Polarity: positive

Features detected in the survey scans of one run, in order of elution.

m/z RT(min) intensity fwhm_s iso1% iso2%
313.924 3.04 4.9e1 5 - -
623.872 3.04 4.4e1 4 - -
392.149 3.04 1.5e2 3 - -
374.074 3.04 1.5e2 3 - -
792.909 3.04 7.2e1 4 - -
511.950 3.04 6.9e1 4 - -
451.971 3.04 6.3e1 4 - -
146.064 3.05 8.8e1 17 - -
400.019 3.05 8.5e1 5 - -
145.049 3.05 6.0e1 9 - -
229.153 3.06 4.4e1 8 - -
250.147 3.07 2.1e2 3 - -
347.129 3.08 1.3e2 3 - -
383.067 3.08 1.1e2 3 - -
191.035 3.08 1.1e2 2 - -
820.106 3.08 7.9e1 2 - -
117.092 3.08 4.9e1 2 - -
778.101 3.09 1.2e2 3 - -
493.976 3.09 6.9e1 4 - -
357.048 3.10 1.3e2 2 - -
121.066 3.10 1.1e2 3 - -
179.023 3.10 1.1e2 2 18 -
401.252 3.10 1.0e2 3 - -
362.135 3.10 5.9e1 2 - -
764.046 3.11 6.6e1 4 - -
389.002 3.12 1.1e2 3 - -
425.050 3.12 9.6e1 4 - -
339.989 3.12 7.3e1 3 - -
154.027 3.12 6.5e1 2 - -
505.216 3.12 5.4e1 3 - -
139.989 3.13 7.7e1 11 - -
186.982 3.13 6.0e1 5 - -
188.947 3.14 1.2e2 2 - -
190.077 3.14 7.4e1 3 - -
187.968 3.14 5.2e1 4 - -
132.081 3.14 4.7e1 2 - -
162.054 3.14 4.3e1 4 - -
146.062 3.15 1.7e2 6 - -
188.474 3.15 1.4e2 2 - -
237.087 3.15 1.2e2 3 - -
188.403 3.15 1.0e2 2 - -
221.092 3.15 9.7e1 3 - -
159.091 3.15 8.4e1 3 - -
203.082 3.15 4.8e1 3 - -
281.093 3.15 6.0e1 4 - -
757.221 3.15 6.0e1 3 - -
209.092 3.16 9.6e1 6 - -
101.966 3.16 7.8e1 12 - -
192.066 3.16 7.6e1 4 - -
114.961 3.16 5.3e1 13 - -
307.167 3.19 2.1e2 4 24 -
140.994 3.19 1.1e2 8 - -
111.018 3.19 4.7e1 7 - -
186.969 3.20 1.1e2 7 - -
381.095 3.20 9.3e1 3 - -
128.953 3.20 5.0e1 11 - -
278.031 3.21 1.9e2 3 - -
445.063 3.21 1.7e2 3 - -
163.075 3.21 1.6e2 3 - -
131.050 3.21 1.5e2 3 - -
447.057 3.21 9.2e1 2 - -
149.934 3.21 5.3e1 20 - -
177.056 3.21 5.2e1 5 - -
101.508 3.21 6.2e1 12 - -
138.980 3.22 9.6e1 13 - -
100.012 3.22 6.6e1 13 - -
101.009 3.22 4.6e1 13 - -
177.054 3.22 4.6e1 24 - -
182.967 3.23 5.9e1 9 - -
147.935 3.23 4.9e1 9 - -
297.081 3.23 4.3e1 4 - -
117.961 3.24 1.9e2 13 - -
184.986 3.24 1.6e2 12 - -
137.965 3.24 6.2e1 12 - -
178.992 3.24 4.5e1 7 - -
145.955 3.25 1.2e2 13 - -
125.966 3.25 5.3e1 12 - -
627.158 3.26 7.5e1 3 - -
310.026 3.26 1.8e2 2 - -
472.081 3.26 1.5e2 2 - -
749.166 3.26 6.9e1 3 - -
235.540 3.26 6.1e1 6 - -
474.072 3.26 4.4e1 2 - -
559.129 3.27 2.1e2 2 40 70
1041.157 3.27 2.0e2 4 - -
803.143 3.27 1.7e2 4 - -
1456.315 3.27 1.3e2 3 43 84
1594.201 3.27 1.2e2 3 77 72
1533.274 3.27 1.2e2 3 66 70
379.990 3.27 1.1e2 7 - -
1035.159 3.27 1.0e2 4 - -
556.124 3.27 9.2e1 2 - -
377.989 3.27 8.7e1 7 - -
436.145 3.27 8.0e1 6 - -
1593.195 3.27 7.7e1 4 - -
1034.162 3.27 7.5e1 3 - -
929.257 3.27 5.3e1 2 - -
1115.115 3.27 5.1e1 5 - -
613.083 3.27 5.0e1 3 - -
1031.155 3.27 4.7e1 2 - -
